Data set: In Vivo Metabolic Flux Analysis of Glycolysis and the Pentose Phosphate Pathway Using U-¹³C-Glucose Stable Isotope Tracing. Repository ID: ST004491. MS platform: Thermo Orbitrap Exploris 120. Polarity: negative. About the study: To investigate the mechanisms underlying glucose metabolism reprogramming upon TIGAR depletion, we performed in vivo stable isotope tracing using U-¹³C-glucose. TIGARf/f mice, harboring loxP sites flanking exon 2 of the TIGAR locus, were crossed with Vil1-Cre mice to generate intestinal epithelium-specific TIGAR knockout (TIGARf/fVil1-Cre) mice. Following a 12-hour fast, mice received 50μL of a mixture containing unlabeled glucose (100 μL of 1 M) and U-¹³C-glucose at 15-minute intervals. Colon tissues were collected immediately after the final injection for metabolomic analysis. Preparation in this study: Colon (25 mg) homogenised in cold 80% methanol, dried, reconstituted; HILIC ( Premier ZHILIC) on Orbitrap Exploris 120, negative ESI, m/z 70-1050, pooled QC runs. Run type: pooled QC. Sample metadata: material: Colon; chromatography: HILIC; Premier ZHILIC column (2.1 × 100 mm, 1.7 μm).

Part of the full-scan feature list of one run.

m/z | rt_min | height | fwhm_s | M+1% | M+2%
1001.9905 | 3.96 | 1.7e5 | 4 | - | -
505.0989 | 3.96 | 1.4e5 | 2 | - | -
996.9882 | 3.97 | 1.8e5 | 3 | 65 | -
862.5035 | 3.97 | 1.5e5 | 3 | - | -
1019.0036 | 3.97 | 1.4e5 | 3 | - | -
833.1113 | 3.97 | 1.4e5 | 3 | - | -
741.0032 | 3.97 | 1.2e5 | 4 | - | -
919.9854 | 3.98 | 1.3e5 | 4 | - | -
778.9905 | 3.98 | 1.1e5 | 4 | - | -
472.0032 | 3.98 | 1.1e5 | 3 | - | -
447.0338 | 3.98 | 8.1e4 | 3 | - | -
814.0173 | 3.98 | 2.8e5 | 8 | - | -
926.9651 | 3.98 | 2.4e5 | 4 | - | -
1026.5109 | 3.98 | 1.8e5 | 3 | - | -
955.9853 | 3.98 | 1.6e5 | 3 | 70 | -
626.0423 | 3.98 | 1.5e5 | 4 | - | -
992.9964 | 3.98 | 1.4e5 | 1 | - | -
673.0264 | 3.98 | 8.2e4 | 2 | - | -
411.9907 | 3.98 | 7.0e4 | 2 | - | -
760.0562 | 3.98 | 6.1e4 | 2 | - | -
914.9853 | 3.99 | 1.9e5 | 2 | - | -
790.0486 | 3.99 | 1.7e5 | 4 | - | -
873.9838 | 3.99 | 1.7e5 | 3 | 59 | -
832.9826 | 3.99 | 1.7e5 | 3 | - | -
897.0195 | 3.99 | 1.3e5 | 4 | - | -
1037.9899 | 3.99 | 1.3e5 | 2 | - | -
828.9883 | 3.99 | 1.1e5 | 3 | - | -
975.9595 | 3.99 | 1.1e5 | 4 | - | -
821.5012 | 3.99 | 9.2e4 | 2 | - | -
963.9724 | 3.99 | 8.6e4 | 2 | - | -
979.0238 | 3.99 | 8.5e4 | 2 | - | -
833.4831 | 3.99 | 7.9e4 | 2 | - | -
514.0466 | 3.99 | 6.7e4 | 3 | - | -
405.0955 | 3.99 | 6.6e4 | 2 | - | -
799.0008 | 3.99 | 6.5e4 | 2 | - | -
911.9907 | 3.99 | 6.0e4 | 2 | - | -
872.0520 | 4.00 | 1.7e5 | 4 | - | -
844.9633 | 4.00 | 1.4e5 | 2 | - | -
390.0002 | 4.00 | 1.3e5 | 4 | - | -
1016.9562 | 4.00 | 1.1e5 | 4 | - | -
860.9950 | 4.00 | 1.0e5 | 3 | - | -
934.9520 | 4.00 | 1.0e5 | 3 | - | -
596.0508 | 4.00 | 8.0e4 | 2 | - | -
544.0389 | 4.00 | 7.7e4 | 2 | - | -
922.9732 | 4.00 | 7.6e4 | 2 | - | -
664.9828 | 4.00 | 7.1e4 | 3 | - | -
800.0097 | 4.00 | 5.7e4 | 2 | - | -
708.0447 | 4.00 | 2.0e5 | 4 | - | -
840.9718 | 4.00 | 1.1e5 | 2 | - | -
928.0409 | 4.00 | 9.7e4 | 2 | - | -
762.9595 | 4.00 | 6.5e4 | 3 | - | -
614.9855 | 4.00 | 5.9e4 | 9 | - | -
750.9793 | 4.00 | 5.4e4 | 3 | - | -
764.0361 | 4.01 | 2.8e5 | 3 | 26 | 9
672.9699 | 4.01 | 2.4e5 | 11 | 18 | -
846.0391 | 4.01 | 1.8e5 | 2 | - | -
696.9888 | 4.01 | 9.1e4 | 8 | - | -
1024.9440 | 4.01 | 8.6e4 | 3 | - | -
741.0694 | 4.01 | 7.2e4 | 2 | - | -
823.0734 | 4.01 | 4.4e4 | 2 | - | -
960.9660 | 4.01 | 4.0e4 | 2 | - | -
642.9810 | 4.01 | 3.2e4 | 1 | - | -
394.1842 | 4.01 | 2.1e4 | 2 | - | -
495.0616 | 4.02 | 8.6e4 | 2 | - | -
577.0642 | 4.02 | 7.9e4 | 2 | - | -
659.0673 | 4.02 | 7.6e4 | 2 | - | -
568.2338 | 4.02 | 5.8e4 | 3 | - | -
413.0585 | 4.02 | 5.4e4 | 2 | - | -
976.9505 | 4.02 | 2.7e4 | 3 | - | -
870.0000 | 4.03 | 2.2e5 | 3 | 21 | -
952.0037 | 4.03 | 1.6e5 | 3 | 29 | -
1034.0039 | 4.03 | 1.2e5 | 5 | 25 | -
967.9792 | 4.03 | 9.7e4 | 3 | 25 | -
485.0233 | 4.03 | 8.3e4 | 3 | - | -
403.0198 | 4.03 | 5.9e4 | 2 | - | -
567.0279 | 4.03 | 5.4e4 | 4 | - | -
418.1826 | 4.03 | 4.0e4 | 3 | - | -
929.0393 | 4.03 | 3.9e4 | 3 | - | -
504.2629 | 4.03 | 3.3e4 | 3 | - | -
430.2305 | 4.03 | 2.9e4 | 2 | - | -
460.1669 | 4.03 | 2.5e4 | 2 | - | -
787.9973 | 4.04 | 2.7e5 | 3 | 23 | 10
705.9945 | 4.04 | 2.5e5 | 3 | 20 | -
623.9916 | 4.04 | 1.5e5 | 3 | 17 | -
450.1283 | 4.04 | 1.4e5 | 2 | - | -
803.9681 | 4.04 | 1.2e5 | 3 | 22 | 19
885.9747 | 4.04 | 9.6e4 | 3 | - | -
639.9631 | 4.04 | 5.4e4 | 3 | - | -
491.1549 | 4.04 | 5.4e4 | 2 | - | -
827.9895 | 4.04 | 5.1e4 | 3 | - | -
745.9867 | 4.04 | 4.5e4 | 3 | - | -
615.9986 | 4.04 | 4.4e4 | 3 | - | -
558.0198 | 4.04 | 4.2e4 | 3 | - | -
909.9929 | 4.04 | 3.6e4 | 3 | - | -
991.9417 | 4.04 | 3.0e4 | 4 | - | -
501.0170 | 4.04 | 2.8e4 | 2 | - | -
811.9557 | 4.04 | 2.5e4 | 4 | - | -
721.9656 | 4.04 | 1.1e5 | 3 | 18 | 20
541.9886 | 4.04 | 7.0e4 | 3 | - | -
698.0012 | 4.04 | 6.1e4 | 4 | 20 | -
459.9856 | 4.04 | 6.1e4 | 3 | - | -
901.9520 | 4.04 | 3.9e4 | 3 | - | -
532.1813 | 4.04 | 3.3e4 | 2 | - | -
476.0168 | 4.04 | 3.3e4 | 3 | - | -
843.9652 | 4.04 | 3.3e4 | 3 | - | -
663.9838 | 4.04 | 3.1e4 | 3 | - | -
761.9602 | 4.04 | 3.0e4 | 3 | - | -
763.9593 | 4.04 | 3.0e4 | 4 | - | -
394.0138 | 4.04 | 2.9e4 | 2 | - | -
534.0006 | 4.04 | 2.7e4 | 3 | - | -
925.9695 | 4.04 | 2.3e4 | 3 | - | -
909.9356 | 4.04 | 2.1e4 | 3 | - | -
681.9535 | 4.05 | 2.7e4 | 4 | - | -
737.9393 | 4.05 | 2.5e4 | 2 | - | -
486.1573 | 4.05 | 2.1e4 | 2 | - | -
794.9663 | 4.07 | 5.5e4 | 9 | 19 | -
812.9341 | 4.07 | 3.1e4 | 11 | - | -
439.0899 | 4.08 | 4.9e4 | 4 | 18 | -
688.9451 | 4.09 | 8.0e4 | 9 | - | -
770.9486 | 4.09 | 7.3e4 | 8 | - | -
712.9630 | 4.09 | 5.9e4 | 8 | 21 | -
630.9599 | 4.09 | 4.5e4 | 8 | - | -
730.9294 | 4.09 | 4.1e4 | 8 | - | -
469.1202 | 4.09 | 2.9e4 | 4 | - | -
532.9829 | 4.09 | 2.7e4 | 10 | - | -
604.9550 | 4.09 | 2.7e4 | 9 | - | -
550.9490 | 4.09 | 2.5e4 | 11 | - | -
702.9328 | 4.09 | 2.0e4 | 8 | 44 | -
696.9323 | 4.09 | 2.0e4 | 9 | - | -
590.9671 | 4.09 | 1.3e5 | 13 | 15 | 9
894.9372 | 4.09 | 2.2e4 | 7 | - | -
810.9403 | 4.09 | 2.0e4 | 7 | - | -
508.9642 | 4.10 | 5.5e4 | 11 | - | -
648.9266 | 4.10 | 3.4e4 | 9 | - | -
524.9954 | 4.10 | 3.1e4 | 10 | - | -
688.2255 | 4.10 | 2.2e4 | 14 | 31 | -
966.1131 | 4.10 | 2.1e4 | 3 | - | -
778.9375 | 4.10 | 2.0e4 | 9 | - | -
720.1039 | 4.11 | 4.9e4 | 4 | 24 | -
802.1070 | 4.11 | 3.8e4 | 4 | 27 | -
818.0817 | 4.11 | 3.6e4 | 3 | 26 | -
440.9489 | 4.11 | 2.9e4 | 11 | - | -
900.0841 | 4.11 | 2.7e4 | 4 | 28 | -
884.1101 | 4.11 | 2.7e4 | 4 | 31 | -
638.1009 | 4.11 | 2.4e4 | 4 | - | -
728.9376 | 4.11 | 2.3e4 | 9 | - | -
606.9408 | 4.12 | 4.6e4 | 10 | 19 | -
736.0781 | 4.12 | 4.1e4 | 4 | 24 | -
654.0750 | 4.12 | 2.2e4 | 4 | - | -
548.9566 | 4.12 | 2.0e4 | 10 | - | -
467.1408 | 4.13 | 3.2e4 | 3 | - | -
522.9521 | 4.13 | 3.2e4 | 10 | - | -
782.1355 | 4.14 | 2.4e4 | 4 | - | -
620.9288 | 4.14 | 2.3e4 | 9 | - | -
444.0589 | 4.15 | 3.6e4 | 3 | - | -
526.0621 | 4.15 | 3.4e4 | 3 | - | -
608.0656 | 4.15 | 3.0e4 | 3 | - | -
864.4102 | 4.15 | 2.9e4 | 7 | 55 | -
431.5867 | 4.15 | 2.3e4 | 7 | 38 | -
704.9207 | 4.16 | 2.1e4 | 9 | - | -
646.9341 | 4.17 | 2.1e4 | 9 | - | -
566.9232 | 4.17 | 2.1e4 | 10 | - | -
426.9611 | 4.20 | 6.3e4 | 13 | 12 | 8
816.1229 | 4.20 | 3.2e4 | 6 | 28 | -
914.1007 | 4.20 | 2.9e4 | 5 | 29 | -
848.0731 | 4.20 | 2.7e4 | 5 | - | -
750.0939 | 4.20 | 7.7e4 | 5 | 22 | 11
734.1196 | 4.20 | 5.9e4 | 5 | 26 | -
832.0976 | 4.20 | 4.7e4 | 5 | 30 | 12
652.1165 | 4.20 | 4.4e4 | 5 | 22 | -
471.1162 | 4.20 | 4.4e4 | 3 | 23 | -
766.0687 | 4.20 | 4.0e4 | 5 | 27 | 18
570.1135 | 4.20 | 2.3e4 | 5 | - | -
726.0495 | 4.20 | 2.2e4 | 6 | - | -
668.0906 | 4.21 | 6.0e4 | 5 | 22 | 12
729.2392 | 4.21 | 5.8e4 | 4 | 26 | -
811.2419 | 4.21 | 5.6e4 | 4 | 32 | -
684.0648 | 4.21 | 3.4e4 | 5 | 21 | 20
647.2361 | 4.21 | 3.4e4 | 3 | 24 | -
427.0572 | 4.21 | 3.2e4 | 5 | - | -
893.2462 | 4.21 | 2.6e4 | 4 | 36 | -
705.2777 | 4.21 | 2.4e4 | 4 | 35 | -
726.1328 | 4.21 | 2.0e4 | 5 | 46 | -
827.2171 | 4.22 | 6.5e4 | 4 | 34 | 16
745.2134 | 4.22 | 5.5e4 | 4 | 31 | 13
586.0872 | 4.22 | 3.4e4 | 5 | 22 | -
909.2203 | 4.22 | 3.3e4 | 4 | 36 | -
843.1918 | 4.22 | 3.0e4 | 4 | 30 | -
888.3645 | 4.22 | 2.9e4 | 3 | 38 | -
663.2102 | 4.22 | 2.8e4 | 4 | 24 | -
565.2330 | 4.22 | 2.6e4 | 3 | 21 | -
761.1881 | 4.22 | 2.3e4 | 4 | 30 | -
904.3410 | 4.22 | 2.3e4 | 3 | 45 | -
925.1951 | 4.22 | 2.1e4 | 3 | 34 | -
806.3614 | 4.22 | 2.1e4 | 3 | - | -
787.2812 | 4.22 | 2.0e4 | 4 | 47 | -
683.1014 | 4.25 | 2.0e4 | 4 | - | -
455.0971 | 4.26 | 5.6e4 | 5 | 20 | -
402.0369 | 4.26 | 4.7e4 | 2 | - | -
453.1054 | 4.26 | 4.0e4 | 4 | 19 | -
422.1779 | 4.26 | 3.7e4 | 4 | 19 | -
425.9980 | 4.26 | 2.7e4 | 2 | - | -
484.0408 | 4.26 | 2.3e4 | 2 | - | -
417.0477 | 4.27 | 2.4e4 | 2 | - | -
511.0301 | 4.28 | 2.0e4 | 1 | - | -
413.0528 | 4.28 | 6.1e4 | 2 | 13 | -
391.0710 | 4.28 | 3.1e4 | 2 | - | -
428.0637 | 4.28 | 2.4e4 | 2 | - | -
495.0560 | 4.28 | 2.3e4 | 2 | - | -
499.1009 | 4.28 | 3.6e4 | 1 | - | -
429.0267 | 4.28 | 2.4e4 | 2 | - | -
473.0743 | 4.28 | 2.1e4 | 2 | - | -
627.0411 | 4.28 | 2.1e4 | 1 | - | -
447.0607 | 4.29 | 1.1e5 | 2 | 14 | -
463.0346 | 4.29 | 5.0e4 | 2 | 15 | -
645.1698 | 4.29 | 4.5e4 | 1 | - | -
477.1193 | 4.29 | 4.2e4 | 2 | - | -
395.1158 | 4.29 | 4.1e4 | 2 | - | -
487.1780 | 4.29 | 4.1e4 | 2 | - | -
417.0976 | 4.29 | 3.3e4 | 2 | - | -
559.1218 | 4.29 | 3.3e4 | 1 | - | -
529.0638 | 4.29 | 3.1e4 | 1 | - | -
661.1432 | 4.29 | 2.9e4 | 1 | - | -
515.0749 | 4.29 | 2.9e4 | 1 | - | -
713.0871 | 4.29 | 2.8e4 | 1 | - | -
575.0958 | 4.29 | 2.6e4 | 1 | - | -
545.0372 | 4.29 | 2.3e4 | 1 | - | -
591.0678 | 4.29 | 2.1e4 | 2 | 35 | -
697.1143 | 4.29 | 2.1e4 | 1 | - | -
533.1086 | 4.29 | 2.4e5 | 2 | 18 | -
701.1596 | 4.29 | 1.3e5 | 2 | 25 | -
717.1338 | 4.29 | 1.1e5 | 2 | 29 | -
620.3096 | 4.29 | 1.1e5 | 8 | 63 | -
915.1464 | 4.29 | 9.2e4 | 2 | 32 | -
563.1666 | 4.29 | 7.4e4 | 2 | - | -
899.1735 | 4.29 | 7.2e4 | 2 | 27 | -
649.2146 | 4.29 | 7.1e4 | 2 | - | -
885.1844 | 4.29 | 6.5e4 | 2 | - | -
869.2100 | 4.29 | 6.0e4 | 2 | 34 | -
631.0856 | 4.29 | 6.0e4 | 2 | - | -
615.1117 | 4.29 | 5.9e4 | 2 | 23 | -
665.1888 | 4.29 | 5.2e4 | 2 | - | -
747.1911 | 4.29 | 4.1e4 | 2 | - | -
731.2172 | 4.29 | 4.0e4 | 2 | - | -
423.0162 | 4.29 | 3.8e4 | 2 | - | -
799.1370 | 4.29 | 3.5e4 | 1 | - | -
579.1406 | 4.29 | 3.4e4 | 5 | - | -
879.1759 | 4.29 | 3.0e4 | 2 | - | -
783.1636 | 4.29 | 2.8e4 | 1 | - | -
884.2391 | 4.29 | 2.8e4 | 3 | - | -
692.2345 | 4.29 | 2.7e4 | 2 | - | -
921.1593 | 4.29 | 2.7e4 | 1 | - | -
633.0889 | 4.29 | 2.7e4 | 4 | - | -
550.0860 | 4.29 | 2.7e4 | 5 | - | -
503.1457 | 4.29 | 2.6e4 | 3 | - | -
647.0584 | 4.29 | 2.5e4 | 1 | - | -
838.3021 | 4.29 | 2.4e4 | 3 | - | -
833.2405 | 4.29 | 2.4e4 | 4 | - | -
906.2215 | 4.29 | 2.3e4 | 2 | - | -
722.1964 | 4.29 | 2.3e4 | 1 | - | -
565.0560 | 4.29 | 2.1e4 | 5 | - | -
854.2790 | 4.29 | 2.0e4 | 2 | - | -
709.1403 | 4.30 | 2.5e5 | 4 | 24 | -
725.1141 | 4.30 | 2.1e5 | 4 | 23 | 11
481.1637 | 4.30 | 1.7e5 | 2 | 16 | -
679.1775 | 4.30 | 1.5e5 | 2 | 19 | -
731.1224 | 4.30 | 1.4e5 | 4 | 32 | -
695.1509 | 4.30 | 1.3e5 | 2 | 25 | 11
877.1904 | 4.30 | 1.0e5 | 2 | 35 | -
893.1632 | 4.30 | 9.9e4 | 2 | - | -
611.1078 | 4.30 | 9.3e4 | 3 | 17 | -
413.0938 | 4.30 | 9.0e4 | 2 | - | -
929.1354 | 4.30 | 8.4e4 | 4 | - | -
847.2271 | 4.30 | 7.7e4 | 2 | - | -
863.2022 | 4.30 | 6.7e4 | 2 | - | -
511.1283 | 4.30 | 5.2e4 | 4 | - | -
779.1589 | 4.30 | 5.1e4 | 2 | 29 | -
581.1450 | 4.30 | 4.8e4 | 2 | - | -
700.2153 | 4.30 | 4.4e4 | 3 | 30 | -
627.0808 | 4.30 | 4.3e4 | 2 | - | -
741.0848 | 4.30 | 4.2e4 | 4 | 31 | 83
868.2660 | 4.30 | 4.0e4 | 2 | - | -
748.0988 | 4.30 | 3.8e4 | 4 | 47 | -
795.1316 | 4.30 | 3.8e4 | 2 | - | -
946.1122 | 4.30 | 3.6e4 | 3 | - | -
898.2283 | 4.30 | 3.5e4 | 3 | - | -
711.1246 | 4.30 | 3.4e4 | 4 | - | -
752.1597 | 4.30 | 3.4e4 | 3 | - | -
599.0483 | 4.30 | 2.5e4 | 4 | - | -
847.0746 | 4.30 | 2.4e4 | 3 | - | -
914.2010 | 4.30 | 2.3e4 | 5 | - | -
993.1445 | 4.30 | 2.3e4 | 3 | - | -
497.1376 | 4.30 | 2.3e4 | 5 | - | -
716.1892 | 4.30 | 2.1e4 | 2 | - | -
809.1208 | 4.31 | 9.4e4 | 2 | 23 | -
513.0751 | 4.31 | 7.1e4 | 2 | - | -
762.0882 | 4.31 | 5.9e4 | 4 | - | -
800.1958 | 4.31 | 5.9e4 | 2 | - | -
923.1248 | 4.31 | 5.1e4 | 4 | 27 | -
966.1470 | 4.31 | 4.9e4 | 3 | - | -
825.0945 | 4.31 | 4.7e4 | 3 | 32 | -
1014.1821 | 4.31 | 4.6e4 | 2 | - | -
607.0289 | 4.31 | 4.3e4 | 2 | - | -
960.0938 | 4.31 | 3.9e4 | 2 | - | -
532.1644 | 4.31 | 3.9e4 | 3 | - | -
409.0147 | 4.31 | 3.2e4 | 2 | - | -
816.1683 | 4.31 | 3.1e4 | 2 | - | -
805.0496 | 4.31 | 3.0e4 | 4 | - | -
992.0488 | 4.31 | 2.8e4 | 3 | - | -
977.0690 | 4.31 | 2.7e4 | 3 | - | -
794.0335 | 4.31 | 2.5e4 | 3 | - | -
505.1094 | 4.31 | 2.4e4 | 3 | - | -
977.1719 | 4.31 | 2.4e4 | 2 | - | -
941.0961 | 4.31 | 2.3e4 | 3 | - | -
703.1234 | 4.31 | 2.3e4 | 3 | - | -
939.0973 | 4.31 | 2.2e4 | 3 | - | -
795.0288 | 4.31 | 2.2e4 | 3 | - | -
831.0990 | 4.31 | 2.1e4 | 3 | - | -
730.1781 | 4.32 | 2.2e5 | 3 | 33 | -
928.1912 | 4.32 | 1.7e5 | 3 | 37 | 9
861.0661 | 4.32 | 1.7e5 | 3 | 26 | -
1037.0968 | 4.32 | 1.5e5 | 2 | 27 | -
944.1647 | 4.32 | 1.4e5 | 3 | 37 | 15
877.0395 | 4.32 | 1.4e5 | 3 | 30 | 15
459.0313 | 4.32 | 1.2e5 | 2 | - | -
871.0303 | 4.32 | 1.2e5 | 2 | 26 | 21
746.1517 | 4.32 | 1.1e5 | 3 | 40 | -
768.0591 | 4.32 | 8.6e4 | 2 | - | -
784.0316 | 4.32 | 8.1e4 | 2 | - | -
711.0893 | 4.32 | 8.0e4 | 2 | - | -
462.0664 | 4.32 | 7.1e4 | 5 | - | -
998.2087 | 4.32 | 6.0e4 | 2 | 33 | -
909.0958 | 4.32 | 5.9e4 | 2 | - | -
773.0416 | 4.32 | 5.9e4 | 3 | 67 | 46
950.1733 | 4.32 | 5.9e4 | 3 | - | -
925.0736 | 4.32 | 5.5e4 | 2 | - | -
575.0271 | 4.32 | 5.4e4 | 3 | 56 | 51
893.0121 | 4.32 | 5.0e4 | 3 | - | -
734.0221 | 4.32 | 4.9e4 | 2 | - | -
673.0161 | 4.32 | 4.9e4 | 2 | - | -
816.9852 | 4.32 | 4.6e4 | 2 | - | -
854.0463 | 4.32 | 4.5e4 | 3 | - | -
718.0488 | 4.32 | 4.4e4 | 3 | - | -
727.0624 | 4.32 | 4.1e4 | 2 | - | -
663.0528 | 4.32 | 4.0e4 | 3 | - | -
982.0447 | 4.32 | 3.9e4 | 2 | - | -
565.0347 | 4.32 | 3.5e4 | 2 | - | -
806.0135 | 4.32 | 3.4e4 | 2 | - | -
520.0349 | 4.32 | 3.4e4 | 3 | - | -
898.0415 | 4.32 | 3.3e4 | 2 | - | -
838.0763 | 4.32 | 3.3e4 | 2 | - | -
605.9872 | 4.32 | 2.9e4 | 2 | - | -
821.0182 | 4.32 | 2.9e4 | 2 | - | -
971.0539 | 4.32 | 2.9e4 | 2 | - | -
988.0541 | 4.32 | 2.7e4 | 2 | - | -
640.0629 | 4.32 | 2.4e4 | 2 | - | -
510.1820 | 4.32 | 2.4e4 | 2 | - | -
679.0232 | 4.32 | 2.3e4 | 3 | - | -
558.9841 | 4.32 | 2.2e4 | 3 | - | -
728.9663 | 4.32 | 2.0e4 | 3 | - | -
768.1339 | 4.32 | 2.0e4 | 3 | - | -
1021.0084 | 4.33 | 2.5e5 | 2 | 41 | 27
410.9944 | 4.33 | 2.3e5 | 3 | 14 | 8
983.0524 | 4.33 | 2.2e5 | 2 | 39 | 14
609.0082 | 4.33 | 2.0e5 | 3 | 21 | 12
602.9998 | 4.33 | 1.9e5 | 2 | 19 | 20
967.0805 | 4.33 | 1.4e5 | 2 | 33 | -
999.0255 | 4.33 | 1.3e5 | 2 | 36 | 25
570.0445 | 4.33 | 1.2e5 | 2 | - | -
838.9703 | 4.33 | 7.5e4 | 2 | 32 | 35
994.0428 | 4.33 | 6.9e4 | 2 | 66 | -
1036.9824 | 4.33 | 6.8e4 | 2 | 38 | 35
656.0305 | 4.33 | 6.2e4 | 3 | - | -
586.0187 | 4.33 | 6.0e4 | 2 | - | -
986.0572 | 4.33 | 5.5e4 | 2 | 69 | -
672.0034 | 4.33 | 5.5e4 | 3 | - | -
1027.0163 | 4.33 | 5.1e4 | 3 | 37 | -
1004.0247 | 4.33 | 5.0e4 | 2 | - | -
733.0830 | 4.33 | 4.7e4 | 2 | - | -
966.0738 | 4.33 | 4.2e4 | 2 | - | -
994.5462 | 4.33 | 4.1e4 | 2 | 112 | -
667.2203 | 4.33 | 4.1e4 | 7 | 67 | -
691.0116 | 4.33 | 3.7e4 | 3 | - | -
624.9803 | 4.33 | 3.6e4 | 3 | - | -
790.0429 | 4.33 | 3.6e4 | 2 | - | -
887.0519 | 4.33 | 3.6e4 | 2 | - | -
813.0313 | 4.33 | 3.5e4 | 3 | 33 | -
895.0381 | 4.33 | 3.5e4 | 2 | 71 | -
978.0716 | 4.33 | 3.4e4 | 2 | - | -
829.0017 | 4.33 | 3.4e4 | 2 | - | -
789.0125 | 4.33 | 3.3e4 | 3 | - | -
1014.9996 | 4.33 | 3.1e4 | 2 | - | -
1042.9906 | 4.33 | 3.1e4 | 2 | - | -
706.9842 | 4.33 | 3.0e4 | 3 | - | -
391.0101 | 4.33 | 2.9e4 | 3 | - | -
430.9971 | 4.33 | 2.6e4 | 4 | - | -
712.9925 | 4.33 | 2.1e4 | 2 | - | -
821.9861 | 4.33 | 2.1e4 | 2 | - | -
1005.5347 | 4.33 | 2.1e4 | 2 | - | -
721.0958 | 4.33 | 2.0e4 | 3 | - | -
